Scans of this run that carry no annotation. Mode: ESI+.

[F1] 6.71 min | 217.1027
m/z	80.945	91.054	134.885	134.925	134.960	151.938	174.958	174.982	177.021	193.007	194.977	195.008	217.104
I	9	10	4	9	8	7	5	12	6	9	9	7	100

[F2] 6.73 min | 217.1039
m/z	98.975	119.998	129.068	132.000	133.930	133.975	134.060	134.962	137.992	141.065	142.955	144.067	146.992	150.979	160.946	174.962	176.980	177.013	183.015	193.001	195.000	217.103
I	8	7	8	10	12	11	14	22	15	14	13	8	12	9	7	14	17	10	7	5	10	100

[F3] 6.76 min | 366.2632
m/z	81.071	85.026	107.085	109.061	121.099	123.076	165.084	176.080	205.160	213.075	216.183	267.000	291.025	291.283	301.366	304.124	306.091	307.273	313.124	318.083	355.027	366.265
I	4	38	5	4	14	4	4	5	4	8	3	5	4	3	5	4	5	10	4	4	5	100

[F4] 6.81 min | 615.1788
m/z	86.095	102.057	140.105	141.006	173.021	186.088	190.954	201.092	248.990	413.298	419.027	448.837	451.470	456.762	466.528	497.146	507.547	511.227	572.004	597.696	600.976	615.182
I	8	8	7	8	9	7	8	7	8	7	8	11	9	9	10	13	10	7	8	10	8	100

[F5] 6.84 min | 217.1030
m/z	83.084	127.108	133.927	140.992	142.009	143.013	158.009	170.008	171.105	186.951	188.787	189.018	209.032	217.102
I	5	6	9	13	16	13	8	11	6	12	12	7	9	100

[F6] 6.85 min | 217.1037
m/z	98.980	128.984	133.905	140.001	146.997	156.135	164.075	170.989	173.981	174.960	174.991	175.980	184.125	184.987	185.152	192.999	194.982	195.024	195.994	198.160	209.066	217.104
I	12	12	7	16	11	6	11	13	9	15	6	10	13	9	11	16	9	8	8	12	7	100

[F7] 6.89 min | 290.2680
m/z	83.046	122.079	124.090	140.993	147.975	152.974	172.031	176.889	176.957	184.067	191.941	204.933	216.965	223.159	242.244	243.014	256.001	267.093	286.038	287.123	288.286	290.264
I	8	8	17	7	9	7	13	6	8	9	10	14	8	8	21	6	9	9	7	10	100	73

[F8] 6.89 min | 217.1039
m/z	77.004	93.070	98.972	116.980	129.982	133.926	135.927	139.993	158.011	167.014	170.971	176.960	177.977	191.970	193.022	194.991	195.013	201.116	211.013	213.011	215.120	217.103
I	16	12	14	11	12	20	12	5	19	7	10	15	9	8	21	8	14	22	10	9	7	100

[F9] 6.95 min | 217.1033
m/z	97.989	98.972	99.986	140.996	146.059	149.984	151.941	152.978	159.006	172.948	174.987	176.942	176.972	179.074	184.009	185.081	191.054	192.974	193.009	195.122	202.142	217.104
I	6	8	6	10	6	6	13	8	6	6	11	7	8	6	8	6	8	6	15	10	9	100

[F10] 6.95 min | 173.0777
m/z	90.903	122.019	131.925	131.999	137.963	149.005	149.020	150.013	152.050	157.010	162.996	164.996	173.075
I	9	9	6	12	6	11	10	7	12	14	7	5	100

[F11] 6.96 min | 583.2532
m/z	99.988	104.105	160.076	184.071	211.119	234.086	264.079	297.122	297.187	298.138	330.156	353.227	369.694	436.231	523.246	523.766	524.256	564.338	566.324	567.317	568.252	583.255
I	5	9	3	16	3	3	4	38	3	5	3	3	3	3	4	3	5	3	27	7	3	100

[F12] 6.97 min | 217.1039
m/z	84.955	98.973	123.081	129.065	141.974	154.026	155.056	159.008	169.997	170.984	173.958	174.051	174.954	174.996	184.015	192.982	194.035	194.979	195.997	208.052	210.029	217.103
I	6	9	10	9	6	8	5	5	9	9	6	7	6	7	10	11	7	6	7	6	11	100

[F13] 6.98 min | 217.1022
m/z	129.096	131.001	132.960	133.923	136.932	140.001	143.016	156.059	159.014	174.958	176.949	190.038	192.979	200.029	205.102	208.099	217.101
I	7	9	10	7	8	4	7	7	7	8	7	9	9	15	8	10	100

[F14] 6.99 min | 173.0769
m/z	110.971	115.972	116.112	122.019	128.985	130.992	131.926	131.997	132.955	133.923	137.963	140.950	142.015	149.959	150.018	150.970	154.050	154.967	155.980	167.950	173.076
I	10	9	12	12	13	7	17	14	13	12	8	10	13	11	14	6	15	13	7	14	100

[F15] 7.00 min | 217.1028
m/z	83.020	116.093	140.998	151.938	159.009	164.071	166.979	171.961	187.007	187.080	190.140	193.995	195.019	199.113	201.113	214.024	217.104
I	12	11	7	13	7	11	11	7	12	14	13	9	12	15	7	10	100

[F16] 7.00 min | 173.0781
m/z	98.973	121.104	131.929	132.003	132.926	133.963	142.955	142.996	146.985	149.006	149.938	150.005	153.955	158.983	159.954
I	46	54	37	46	26	46	59	46	61	100	39	35	65	74	39

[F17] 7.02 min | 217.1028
m/z	99.984	128.982	134.961	136.927	140.991	151.938	157.019	158.009	172.006	173.984	176.977	193.019	195.028	210.975	217.103
I	7	10	7	10	11	18	18	11	9	9	6	13	11	6	100

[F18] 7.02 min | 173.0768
m/z	117.071	131.915	132.001	132.885	132.961	139.016	147.090	149.000	149.937	150.016	155.974	161.026	173.078
I	11	8	13	12	12	11	6	10	19	10	10	13	100

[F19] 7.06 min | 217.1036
m/z	91.052	97.990	107.085	133.922	134.957	135.927	157.007	159.006	174.962	176.019	176.970	176.988	177.009	179.843	188.126	192.982	193.016	200.030	203.025	211.077	215.105	217.102
I	7	7	8	5	7	6	8	5	6	8	4	6	5	8	11	7	6	4	6	9	5	100

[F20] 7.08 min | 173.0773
m/z	84.076	128.106	131.928	131.997	133.922	149.960	154.084	167.010	173.077
I	9	8	19	12	7	4	8	8	100

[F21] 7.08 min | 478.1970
m/z	175.088	194.084	223.122	271.107	272.112	284.119	287.134	297.126	298.131	302.132	304.118	317.146	318.159	331.136	343.122	390.174	450.205	451.204	460.182	461.203	463.169	478.196
I	3	2	2	4	2	2	2	13	4	3	6	2	2	3	4	3	26	3	7	2	2	100

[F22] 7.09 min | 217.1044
m/z	98.985	133.928	137.127	156.947	158.134	158.934	159.003	174.008	174.957	176.954	176.977	179.004	180.000	186.077	193.001	193.033	201.117	204.002	207.030	217.101
I	9	11	6	12	15	11	8	9	19	6	15	10	9	16	11	13	15	8	8	100

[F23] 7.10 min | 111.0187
m/z	77.999	87.003	88.004	96.007	97.005	99.012	100.010	100.955
I	27	100	28	40	30	48	46	20

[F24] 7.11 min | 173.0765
m/z	84.957	90.901	113.033	118.943	128.105	131.929	132.004	132.931	132.954	134.059	149.956	150.965	168.997	173.077
I	7	5	10	5	5	15	9	5	8	8	6	9	7	100

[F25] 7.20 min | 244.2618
m/z	83.022	97.064	116.993	137.993	141.986	142.999	143.999	181.037	195.023	196.912	200.963	216.080	221.976	226.180	232.063	244.260
I	5	3	4	8	3	4	4	2	2	4	3	4	4	4	5	100

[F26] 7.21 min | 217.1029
m/z	89.060	133.927	134.992	142.122	142.949	146.901	146.995	159.064	167.084	176.020	176.957	192.974	194.986	195.022	201.093	217.103
I	10	14	7	7	6	11	9	6	8	9	6	6	8	16	5	100

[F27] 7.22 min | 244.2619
m/z	85.101	121.020	131.002	149.034	155.974	157.006	159.967	160.992	174.991	175.976	185.109	190.989	220.953	235.096	244.264
I	12	8	7	14	11	5	9	10	12	6	12	7	7	12	100

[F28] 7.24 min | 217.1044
m/z	79.052	129.087	129.113	131.004	133.971	156.932	157.943	158.988	160.009	161.012	176.091	178.988	193.021	193.103	199.165	204.086	212.988	213.042	217.103
I	10	10	7	18	5	5	7	8	7	10	8	12	12	11	4	7	5	7	100

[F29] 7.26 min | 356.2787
m/z	85.030	118.921	129.101	132.091	135.113	183.168	184.991	223.018	227.120	249.080	275.001	281.987	282.950	289.106	294.234	300.917	301.096	316.008	317.084	326.118	334.847	356.280
I	20	11	13	12	16	18	14	12	17	12	11	19	12	14	15	12	15	13	13	17	13	100

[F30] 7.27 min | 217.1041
m/z	98.969	117.072	128.979	131.014	135.928	153.016	154.968	167.067	175.996	177.002	177.024	178.065	186.061	187.121	192.011	195.969	198.155	203.996	217.107
I	11	7	9	4	10	11	5	10	10	11	9	9	7	7	11	4	7	7	100

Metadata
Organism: Mus musculus
Instrument: Bruker impact HD (Q-TOF)
This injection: time: embryonic day 15.5
Dataset: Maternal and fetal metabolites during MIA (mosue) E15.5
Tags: pregnancy, microbiome, fetomaternal, E15.5
